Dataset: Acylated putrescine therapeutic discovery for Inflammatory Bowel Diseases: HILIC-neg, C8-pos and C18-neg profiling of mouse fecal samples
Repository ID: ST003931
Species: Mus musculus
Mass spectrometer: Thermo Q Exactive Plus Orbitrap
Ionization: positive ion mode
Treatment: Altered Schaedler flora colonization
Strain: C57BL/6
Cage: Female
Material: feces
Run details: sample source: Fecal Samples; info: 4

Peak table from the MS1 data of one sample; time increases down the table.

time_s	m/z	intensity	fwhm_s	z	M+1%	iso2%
364	425.305	3.9e5	5	1	36	-
364	367.368	3.8e5	5	1	28	-
364	409.312	2.5e5	33	-	-	-
365	566.409	3.5e5	7	3	77	-
366	551.734	2.4e5	8	3	87	-
366	537.059	2.3e5	6	3	87	-
367	511.283	8.2e5	5	1	30	-
367	486.431	4.0e5	5	1	35	-
367	695.022	2.6e5	9	2	56	-
367	350.305	4.8e5	3	1	21	-
367	795.555	2.4e5	4	1	68	-
367	605.280	2.2e5	4	1	32	-
368	578.441	2.4e5	5	1	53	-
368	402.358	3.4e5	5	-	-	-
368	620.452	2.5e5	5	3	89	-
369	388.342	3.7e5	5	1	23	-
369	606.111	2.3e5	6	-	-	-
369	393.298	7.3e5	5	-	-	-
369	694.521	3.2e5	10	-	-	-
369	431.379	2.7e5	4	-	-	-
370	583.396	3.9e5	10	-	-	-
370	635.774	2.3e5	6	3	82	-
370	464.410	7.1e5	5	1	30	-
370	485.339	8.6e5	4	1	35	6
370	445.368	3.0e5	5	-	-	-
370	605.777	2.5e5	6	1	24	-
370	682.447	2.4e5	4	1	53	-
370	446.375	7.0e5	4	-	-	-
370	644.458	2.3e5	7	-	-	-
371	324.326	4.0e5	5	1	24	-
372	484.472	2.6e5	4	1	34	-
372	395.313	1.2e6	4	1	24	4
372	373.331	4.2e5	4	1	24	-
372	437.339	4.9e5	5	1	36	-
373	415.357	8.8e5	5	1	29	-
373	441.336	4.6e5	4	-	-	-
373	472.379	3.3e5	4	1	32	-
373	629.783	2.4e5	6	3	100	-
374	615.107	3.3e5	7	3	100	-
374	395.367	5.6e5	4	1	34	-
374	447.383	4.4e5	7	1	34	-
374	600.431	3.2e5	6	3	88	-
374	425.305	3.2e5	5	1	29	-
375	585.756	2.5e5	8	-	-	-
376	434.399	2.6e5	4	1	32	-
376	417.372	8.3e5	5	1	28	-
376	629.402	4.0e5	4	1	42	12
376	399.362	3.4e5	4	1	32	-
376	586.090	2.6e5	6	-	-	-
377	331.261	7.3e5	4	-	-	-
377	439.354	5.8e5	3	1	32	-
377	383.247	4.4e5	5	-	-	-
377	355.252	3.3e5	5	-	-	-
377	278.245	4.0e5	26	-	-	-
378	263.237	6.9e5	4	1	20	-
378	607.497	5.3e5	3	1	35	-
378	425.378	4.1e5	5	1	35	-
378	629.479	3.6e5	3	1	41	-
378	724.043	3.4e5	9	-	-	-
378	654.475	2.5e5	6	3	91	-
378	369.231	2.4e5	5	1	18	-
378	405.229	2.3e5	5	1	26	-
378	306.277	8.8e5	26	1	21	-
378	266.172	8.8e5	5	1	14	-
378	391.213	7.5e5	5	-	-	-
378	329.242	7.1e5	3	1	22	-
378	323.226	6.6e5	5	1	22	10
378	238.067	4.2e5	28	1	12	-
378	256.227	4.1e5	5	-	-	-
378	407.293	2.4e5	4	-	-	-
378	449.339	1.2e6	3	1	32	-
378	640.134	2.6e5	6	-	-	-
379	337.308	3.0e5	4	1	21	-
379	459.200	2.8e5	6	-	-	-
379	610.448	2.5e5	8	3	84	-
379	444.382	4.7e5	7	1	31	-
379	723.541	3.9e5	9	1	41	-
379	625.124	2.3e5	7	3	100	-
380	360.347	2.9e5	3	1	18	-
380	343.321	7.6e5	4	1	25	-
380	639.799	2.6e5	8	-	-	-
381	376.378	4.2e5	4	-	-	-
381	383.292	3.3e5	4	1	28	-
382	580.401	5.5e5	4	1	37	14
382	649.130	2.6e5	8	3	96	-
383	334.308	7.9e5	4	1	24	-
383	465.370	2.7e5	7	1	33	-
383	343.368	2.4e5	5	1	22	-
383	805.450	3.4e5	5	-	-	-
383	634.788	3.0e5	6	3	58	-
383	632.395	2.5e5	5	-	-	-
383	449.154	4.1e5	28	-	-	-
384	488.446	1.2e6	4	1	35	-
384	415.357	3.3e5	5	1	26	-
385	619.778	2.5e5	7	3	104	-
386	585.431	3.1e5	4	1	51	-
386	634.454	3.0e5	8	-	-	-
386	605.103	2.8e5	6	1	23	-
386	613.386	4.3e5	4	1	39	-
387	810.495	4.3e5	4	1	58	-
387	605.437	2.7e5	6	-	-	-
387	688.832	2.6e5	6	-	-	-
387	467.329	2.5e5	4	1	39	-
387	664.437	3.0e5	4	1	45	-
388	752.562	4.3e5	10	-	-	-
388	495.363	3.8e5	4	-	-	-
388	590.427	2.8e5	7	1	30	-
388	575.752	2.5e5	6	3	97	-
388	474.430	2.2e5	5	1	44	-
388	571.427	2.2e5	14	-	-	-
389	494.360	1.3e6	4	-	-	-
389	788.688	1.3e6	3	1	54	17
389	934.746	7.9e5	3	1	62	22
389	393.333	6.3e5	4	-	-	-
389	674.156	4.5e5	4	-	-	-
389	718.631	4.0e5	5	-	-	-
389	630.129	3.5e5	8	-	-	-
389	561.077	2.7e5	5	-	-	-
389	766.706	2.5e5	4	1	77	-
389	659.814	2.2e5	5	-	-	-
389	659.480	4.6e5	6	-	-	-
389	574.409	4.7e5	6	-	-	-
389	673.821	3.8e5	5	-	-	-
389	437.446	2.4e5	5	1	44	-
389	774.574	2.2e5	6	2	109	-
390	446.399	8.6e5	6	1	35	-
390	759.671	5.8e5	4	-	-	-
390	621.629	5.6e5	5	1	47	-
390	644.469	3.8e5	5	3	104	-
390	732.660	3.6e5	4	1	54	-
390	688.496	2.5e5	7	-	-	-
390	723.600	1.2e6	3	1	46	13
390	496.376	4.7e5	4	1	47	-
390	593.597	3.5e5	4	1	38	-
390	411.430	3.0e5	4	-	-	-
390	683.486	2.9e5	2	-	-	-
390	590.762	2.7e5	7	-	-	-
390	561.411	2.6e5	6	3	76	-
390	630.462	2.5e5	6	-	-	-
390	383.399	2.3e5	5	-	-	-
390	778.632	3.8e5	13	-	-	-
390	397.399	3.4e5	3	-	-	-
390	422.294	2.9e5	4	-	-	-
390	615.118	4.8e5	1	-	-	-
390	303.304	4.3e5	3	1	26	-
390	690.600	3.7e5	5	-	-	-
390	436.415	3.0e5	4	-	-	-
390	355.367	2.8e5	3	-	-	-
390	282.278	2.6e5	4	-	-	-
390	753.564	2.5e5	7	-	-	-
390	704.628	2.2e5	3	-	-	-
390	398.373	2.2e5	3	-	-	-
391	760.674	3.6e5	4	1	43	-
391	659.145	3.1e5	7	-	-	-
391	339.362	2.9e5	5	-	-	-
391	779.634	2.6e5	12	-	-	-
391	683.152	2.5e5	6	-	-	-
391	600.778	2.7e5	8	-	-	-
391	579.668	2.3e5	4	-	-	-
392	427.357	5.2e5	9	-	-	-
392	425.302	1.2e6	5	-	-	-
392	625.452	7.5e5	4	1	24	-
392	295.299	6.0e5	4	1	23	-
392	413.377	6.0e5	4	1	39	-
392	753.063	5.6e5	7	-	-	-
392	724.682	5.4e5	2	1	45	-
392	448.415	5.1e5	4	1	33	-
392	444.384	4.7e5	4	1	30	-
392	453.369	4.0e5	5	-	-	-
392	629.794	2.8e5	3	1	43	-
392	313.310	2.2e5	3	-	-	-
392	507.719	3.2e5	4	3	62	-
393	615.454	3.3e5	3	3	65	-
393	435.325	3.1e5	4	-	-	-
393	737.193	2.2e5	6	3	92	-
393	418.389	1.1e6	4	1	27	-
393	410.318	7.7e5	8	-	-	-
393	432.392	4.6e5	4	-	-	-
393	443.388	3.2e5	4	-	-	-
393	639.795	2.4e5	2	-	-	-
393	477.316	2.3e5	3	-	-	-
393	601.113	2.2e5	7	-	-	-
393	428.351	5.0e5	4	-	-	-
393	426.306	4.0e5	4	-	-	-
393	624.784	2.8e5	7	-	-	-
393	471.299	2.6e5	4	-	-	-
393	568.662	2.2e5	1	-	-	-
393	398.362	2.2e5	4	-	-	-
394	971.751	7.9e5	4	1	61	19
394	712.412	3.5e5	3	-	-	-
394	668.811	2.8e5	6	-	-	-
394	722.854	2.6e5	6	-	-	-
394	653.800	2.9e5	5	3	103	-
394	827.636	2.3e5	4	-	-	-
395	609.775	2.3e5	7	-	-	-
395	585.768	2.7e5	7	3	94	-
395	922.746	6.8e5	5	1	63	24
395	798.494	5.9e5	5	1	46	16
395	601.386	5.3e5	5	1	42	-
395	570.438	3.1e5	5	-	-	-
